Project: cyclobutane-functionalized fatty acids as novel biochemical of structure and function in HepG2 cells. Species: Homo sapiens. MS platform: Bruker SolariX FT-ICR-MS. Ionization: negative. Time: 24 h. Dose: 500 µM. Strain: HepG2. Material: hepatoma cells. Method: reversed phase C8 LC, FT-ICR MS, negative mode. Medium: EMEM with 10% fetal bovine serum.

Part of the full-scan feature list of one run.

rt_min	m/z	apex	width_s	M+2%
23.48	776.528	1.2e5	28	-
23.48	805.538	1.2e5	16	-
23.57	981.097	1.0e5	6	-
23.57	799.519	9.1e4	6	-
23.62	877.554	1.4e5	41	-
23.63	297.277	9.5e4	41	-
23.65	294.858	1.1e5	4	-
23.65	857.459	9.7e4	7	-
23.66	771.497	1.5e5	14	-
23.72	441.777	1.3e5	13	-
23.74	1643.029	1.3e5	7	-
23.74	671.067	1.3e5	28	-
23.77	852.557	7.5e4	10	-
23.78	276.875	7.8e4	65	-
23.78	277.850	6.2e4	11	-
23.81	268.537	6.9e4	30	-
23.86	802.528	7.8e4	4	-
23.89	756.464	9.5e4	12	-
23.90	277.515	1.0e5	12	-
23.95	802.541	7.4e4	4	-
24.04	853.557	7.7e4	4	-
24.04	303.196	6.8e4	13	-
24.07	828.541	8.7e4	9	-
24.07	746.489	7.1e4	8	-
24.08	762.510	1.1e5	10	-
24.13	786.488	1.4e5	15	-
24.13	878.191	1.1e5	6	-
24.14	297.277	8.8e4	26	-
24.16	260.842	6.6e4	8	-
24.20	269.515	7.6e4	10	-
24.22	734.535	1.2e5	11	-
24.23	807.576	1.1e5	22	-
24.23	749.497	9.2e4	7	-
24.25	859.544	1.2e5	10	-
24.26	808.512	9.4e4	6	-
24.28	736.446	8.0e4	4	-
24.29	736.503	8.3e4	17	-
24.33	580.484	1.4e5	15	-
24.33	1645.037	1.4e5	17	-
24.35	1694.980	1.2e5	9	-
24.38	660.447	1.2e5	13	-
24.38	804.574	1.1e5	8	-
24.38	889.535	1.1e5	11	-
24.39	779.543	1.0e5	8	-
24.41	252.842	6.2e4	4	-
24.42	177.120	1.1e5	14	-
24.44	442.768	1.3e5	12	-
24.44	688.467	1.2e5	9	-
24.44	835.489	1.2e5	13	-
24.44	278.522	8.2e4	7	-
24.50	1646.045	1.3e5	14	-
24.51	802.541	9.4e4	18	-
24.53	779.544	1.3e5	6	-
24.53	287.529	1.3e5	17	-
24.53	430.785	7.4e4	6	-
24.54	981.097	1.2e5	17	-
24.57	786.499	1.2e5	25	-
24.59	804.574	1.1e5	9	-
24.60	775.513	1.1e5	17	-
24.63	796.492	9.9e4	9	-
24.65	724.476	1.3e5	14	-
24.65	237.506	6.8e4	11	-
24.68	568.484	1.1e5	7	-
24.69	804.535	1.2e5	5	-
24.69	822.507	9.1e4	7	-
24.71	443.792	6.2e4	8	-
24.72	747.517	1.1e5	6	-
24.72	849.526	1.1e5	13	-
24.72	249.182	8.0e4	7	-
24.74	564.335	1.2e5	5	-
24.77	746.479	1.5e5	20	-
24.77	1624.979	1.4e5	9	-
24.77	900.541	1.3e5	13	-
24.77	685.466	1.3e5	13	-
24.80	826.558	1.2e5	13	-
24.83	1013.594	1.5e5	8	-
24.83	747.528	1.4e5	15	-
24.83	981.097	1.1e5	15	-
24.84	804.535	1.1e5	12	-
24.84	887.589	1.0e5	5	-
24.86	826.516	1.4e5	41	-
24.89	1039.608	1.2e5	8	-
24.89	394.270	9.7e4	11	-
24.92	856.486	1.3e5	13	-
24.92	952.202	1.0e5	8	-
24.93	685.489	1.1e5	7	-
24.96	671.067	1.4e5	25	-
24.99	711.504	1.3e5	10	-
24.99	1647.060	1.2e5	9	-
25.01	275.531	9.3e4	56	-
25.01	669.057	7.8e4	6	-
25.02	814.518	1.1e5	9	-
25.02	779.544	9.8e4	9	-
25.02	828.084	8.4e4	7	-
25.05	536.495	7.4e4	8	-
25.07	443.775	1.5e5	9	-
25.07	194.176	1.1e5	13	-
25.08	177.523	1.1e5	12	-
25.10	806.557	1.3e5	13	-
25.10	1620.029	1.2e5	6	-
25.10	714.480	1.1e5	13	-
25.11	1577.980	9.8e4	5	-
25.14	814.539	1.2e5	6	-
25.14	609.517	7.3e4	5	-
25.16	1052.618	1.0e5	6	-
25.16	1026.603	9.4e4	6	-
25.16	405.273	7.2e4	13	-
25.17	1519.994	1.4e5	9	-
25.17	806.474	1.2e5	16	-
25.19	727.494	1.4e5	10	-
25.19	798.507	1.0e5	7	-
25.23	765.455	1.2e5	12	-
25.23	373.791	6.0e4	4	-
25.25	147.709	1.1e5	16	-
25.25	738.553	9.5e4	14	-
25.25	246.180	8.3e4	7	-
25.26	827.081	1.4e5	24	-
25.26	739.447	9.4e4	8	-
25.28	153.113	7.2e4	5	-
25.29	1553.986	1.3e5	11	-
25.31	581.516	1.5e5	14	-
25.31	253.514	1.2e5	23	-
25.31	510.055	9.6e4	6	-
25.32	934.617	1.2e5	10	-
25.35	832.573	1.2e5	15	-
25.35	584.514	1.2e5	8	-
25.38	772.509	1.4e5	13	-
25.41	862.536	1.5e5	32	-
25.41	262.521	6.6e4	7	-
25.44	1476.960	1.4e5	12	-
25.44	750.557	1.3e5	33	-
25.44	373.791	7.1e4	10	-
25.46	798.507	1.5e5	21	-
25.46	817.536	1.1e5	11	-
25.46	715.454	1.1e5	12	-
25.46	688.449	9.6e4	7	-
25.49	786.490	1.5e5	23	-
25.49	262.186	9.5e4	22	-
25.50	1475.015	1.3e5	6	-
25.50	249.532	1.1e5	75	-
25.50	982.097	9.4e4	9	-
25.50	639.498	7.0e4	5	-
25.52	357.249	1.4e5	13	-
25.52	778.546	1.3e5	21	-
25.52	826.558	1.0e5	11	-
25.52	444.801	8.1e4	5	-
25.53	1447.995	1.3e5	5	-
25.55	747.521	1.3e5	12	-
25.55	664.510	1.2e5	12	-
25.55	142.908	1.0e5	14	-
25.56	748.495	1.4e5	14	-
25.56	741.468	1.0e5	10	-
25.56	278.859	7.5e4	10	-
25.59	1050.641	1.5e5	5	-
25.59	250.850	7.9e4	12	-
25.59	373.791	7.6e4	22	-
25.61	1458.981	1.4e5	8	-
25.61	713.496	1.2e5	17	-
25.61	981.097	1.1e5	31	-
25.62	1025.217	1.3e5	12	-
25.62	813.549	1.0e5	12	-
25.63	370.257	1.4e5	13	-
25.65	1027.218	1.3e5	7	-
25.66	148.112	1.2e5	16	-
25.68	740.435	9.2e4	6	-
25.68	762.512	8.8e4	10	-
25.69	850.536	7.8e4	9	-
25.69	275.531	6.9e4	12	-
25.71	270.859	1.4e5	33	-
25.71	247.519	8.1e4	16	-
25.72	752.521	1.2e5	7	-
25.72	687.529	1.1e5	22	-
25.74	1549.022	1.2e5	13	-
25.74	840.554	1.0e5	14	-
25.75	854.556	1.1e5	9	-
25.75	815.529	1.1e5	7	-
25.75	788.528	1.1e5	5	-
25.77	1558.002	1.5e5	9	-
25.77	748.568	1.4e5	42	-
25.77	740.553	9.9e4	5	-
25.78	845.651	1.2e5	8	-
25.80	263.857	9.5e4	21	-
25.81	858.655	9.6e4	9	-
25.81	844.584	8.8e4	7	-
25.83	768.544	9.1e4	5	-
25.84	818.569	1.5e5	30	-
25.86	674.470	1.5e5	24	-
25.86	778.548	1.3e5	17	-
25.87	865.555	1.5e5	44	-
25.89	862.535	1.2e5	10	-
25.90	762.511	1.4e5	10	-
25.93	891.569	1.3e5	7	-
25.93	699.481	1.3e5	24	-
25.93	845.653	1.0e5	12	-
25.95	1553.988	1.4e5	5	-
25.96	1444.022	1.4e5	7	-
25.96	802.509	1.2e5	6	-
25.98	748.534	1.1e5	9	-
25.98	213.180	9.0e4	10	-
26.01	752.518	1.1e5	7	-
